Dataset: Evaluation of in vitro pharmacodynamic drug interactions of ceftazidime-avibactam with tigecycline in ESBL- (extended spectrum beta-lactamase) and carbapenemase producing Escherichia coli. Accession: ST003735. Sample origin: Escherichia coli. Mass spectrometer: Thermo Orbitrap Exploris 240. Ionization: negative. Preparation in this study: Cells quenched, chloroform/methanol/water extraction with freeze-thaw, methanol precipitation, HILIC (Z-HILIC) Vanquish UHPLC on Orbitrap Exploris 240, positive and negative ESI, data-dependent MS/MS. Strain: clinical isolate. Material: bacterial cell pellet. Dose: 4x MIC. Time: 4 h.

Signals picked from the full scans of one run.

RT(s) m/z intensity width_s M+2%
83 104.026 5.9e5 6 -
83 205.073 5.6e5 6 -
83 105.046 5.5e5 5 -
83 97.041 5.5e5 13 -
83 175.063 5.1e5 7 -
83 134.060 4.8e5 4 -
83 110.036 4.7e5 7 -
83 174.079 4.7e5 6 -
83 177.078 4.6e5 6 -
83 138.067 4.6e5 6 -
83 189.078 4.4e5 7 -
83 188.094 4.3e5 7 -
83 123.057 4.2e5 6 -
83 190.074 4.2e5 6 -
83 266.116 4.2e5 6 -
83 239.105 4.1e5 7 -
83 135.068 4.0e5 6 -
83 162.079 3.9e5 6 -
83 162.068 3.5e5 7 -
83 204.089 3.3e5 7 -
83 199.074 3.2e5 7 -
83 216.089 3.2e5 7 -
83 148.063 3.1e5 8 -
83 240.100 3.0e5 7 -
83 243.100 3.0e5 3 -
83 146.073 2.9e5 6 -
83 156.057 2.9e5 6 -
83 225.111 2.7e5 4 -
83 278.116 2.6e5 3 -
83 224.094 2.3e5 7 -
83 165.078 2.2e5 7 -
83 226.085 2.2e5 3 -
83 81.046 2.1e5 6 -
83 201.078 1.9e5 7 -
83 115.015 1.9e5 4 -
83 327.181 1.8e5 14 -
83 158.056 1.5e5 3 -
83 98.036 1.4e5 13 -
83 203.094 1.4e5 14 -
83 337.206 1.4e5 18 -
83 280.132 1.4e5 16 -
83 155.108 1.3e5 13 -
83 242.105 1.3e5 16 -
83 263.105 1.3e5 7 -
83 176.094 1.2e5 9 -
83 166.062 1.2e5 7 -
83 137.047 1.1e5 17 -
83 217.085 1.1e5 4 -
83 221.105 1.1e5 14 -
83 123.068 1.0e5 12 -
83 239.096 1.0e5 6 -
83 144.044 9.7e4 4 -
83 245.116 9.6e4 6 -
83 154.062 9.6e4 8 -
83 119.049 9.5e4 6 -
83 117.046 9.1e4 4 -
83 185.071 8.9e4 4 -
83 337.237 8.8e4 11 -
83 176.047 8.8e4 2 -
83 267.111 8.8e4 5 -
83 267.092 8.6e4 14 -
83 131.036 2.2e6 6 -
83 171.068 1.9e6 7 -
83 213.090 1.6e6 6 -
83 225.090 1.3e6 6 -
83 198.079 1.3e6 6 -
83 122.036 9.3e5 6 -
83 252.101 7.3e5 6 -
83 237.090 7.0e5 6 -
83 212.094 5.8e5 7 -
83 210.079 5.7e5 7 -
83 183.068 5.4e5 7 -
83 211.074 5.3e5 7 -
83 196.063 5.0e5 4 -
83 185.084 4.5e5 6 -
83 169.052 4.5e5 4 -
83 201.090 3.7e5 6 -
83 223.074 3.7e5 4 -
83 187.063 3.5e5 7 -
83 214.074 3.4e5 7 -
83 251.105 3.2e5 6 -
83 182.047 3.2e5 4 -
83 187.082 2.8e5 3 -
83 229.085 2.6e5 7 -
83 238.085 2.4e5 6 -
83 80.026 2.3e5 13 -
83 291.111 2.3e5 3 -
83 228.089 2.3e5 7 -
83 255.100 2.2e5 7 -
83 276.101 2.2e5 9 -
83 249.090 2.1e5 7 -
83 293.127 2.1e5 6 -
83 257.116 2.1e5 9 -
83 158.073 2.0e5 7 -
83 164.047 2.0e5 9 -
83 305.127 1.9e5 8 -
83 181.052 1.8e5 7 -
83 174.068 1.8e5 3 -
83 189.090 1.7e5 6 -
83 282.111 1.7e5 6 -
83 250.085 1.6e5 7 -
83 218.105 1.6e5 7 -
83 226.110 1.6e5 12 -
83 214.110 1.5e5 7 -
83 195.068 1.5e5 3 -
83 268.132 1.5e5 5 -
83 265.121 1.4e5 7 -
83 303.112 1.3e5 9 -
83 317.127 1.3e5 6 -
83 307.143 1.3e5 5 -
83 332.138 1.2e5 9 -
83 212.058 1.2e5 14 -
83 228.101 1.2e5 14 -
83 290.116 1.2e5 4 -
83 170.073 1.2e5 11 -
83 226.074 1.2e5 7 -
83 215.069 1.1e5 6 -
83 268.096 1.1e5 14 -
83 191.058 1.1e5 6 -
83 319.232 9.1e4 14 -
84 90.010 1.7e6 6 -
84 108.020 9.3e5 5 -
84 117.021 4.4e5 5 -
84 93.010 3.6e5 6 -
84 97.004 1.4e5 6 -
84 186.042 1.0e5 4 -
84 397.227 9.6e4 19 -
84 68.025 9.2e4 6 -
84 84.022 8.5e4 4 -
84 297.153 1.1e6 16 5
84 305.216 2.6e5 14 -
84 75.009 1.5e5 21 -
84 298.130 1.2e5 21 -
84 101.025 9.3e4 12 -
85 283.265 8.0e5 22 -
85 351.222 2.5e5 19 -
85 136.991 1.7e5 21 -
85 235.122 1.5e5 20 -
85 239.060 1.4e5 22 -
85 162.983 1.0e5 9 -
85 323.169 9.1e4 13 -
86 329.153 3.3e5 5 -
86 379.253 1.4e5 18 -
86 686.972 1.2e5 10 -
86 341.197 1.0e5 11 -
86 299.259 9.4e4 9 -
86 236.106 2.2e6 7 -
86 221.155 1.6e6 7 -
86 291.200 6.3e5 14 -
86 375.180 4.5e5 6 -
86 220.147 4.3e5 6 -
86 201.113 3.5e5 4 -
86 467.141 3.0e5 4 -
86 701.493 2.7e5 21 -
86 271.228 2.0e5 12 -
86 199.171 1.9e5 21 -
86 427.186 1.8e5 7 -
86 431.211 1.5e5 6 -
86 391.154 1.4e5 7 -
86 587.359 1.3e5 4 -
86 336.899 1.2e5 19 -
86 743.543 9.9e4 12 -
87 116.929 1.7e6 21 -
87 309.171 1.4e6 8 -
87 156.002 1.6e5 19 -
87 86.000 1.5e5 14 -
87 673.965 1.5e5 12 -
87 87.009 1.3e5 22 -
87 715.004 1.2e5 19 -
87 117.929 2.6e5 20 -
87 687.980 2.4e5 18 -
87 191.108 1.3e5 6 -
87 278.188 1.1e5 10 -
87 182.989 1.1e5 17 -
87 356.172 1.0e5 4 -
88 106.044 4.8e5 4 -
88 142.041 2.4e5 6 -
88 115.051 1.6e5 13 -
88 243.197 1.3e5 11 -
88 193.023 1.2e5 18 -
89 121.052 1.7e6 4 -
89 118.041 1.7e6 4 -
89 124.052 1.6e6 4 -
89 68.014 1.6e6 7 -
89 147.068 1.3e6 4 -
89 67.030 1.1e6 7 -
89 69.010 1.1e6 7 -
89 134.036 1.0e6 4 -
89 184.063 8.4e5 4 -
89 105.046 6.7e5 4 -
89 95.025 6.5e5 7 -
89 158.047 6.4e5 4 -
89 117.021 6.3e5 9 -
89 134.060 5.2e5 4 -
89 144.057 5.2e5 5 -
89 143.037 5.1e5 4 -
89 120.021 4.8e5 6 -
89 96.057 4.7e5 5 -
89 93.010 4.6e5 8 -
89 149.047 4.5e5 4 -
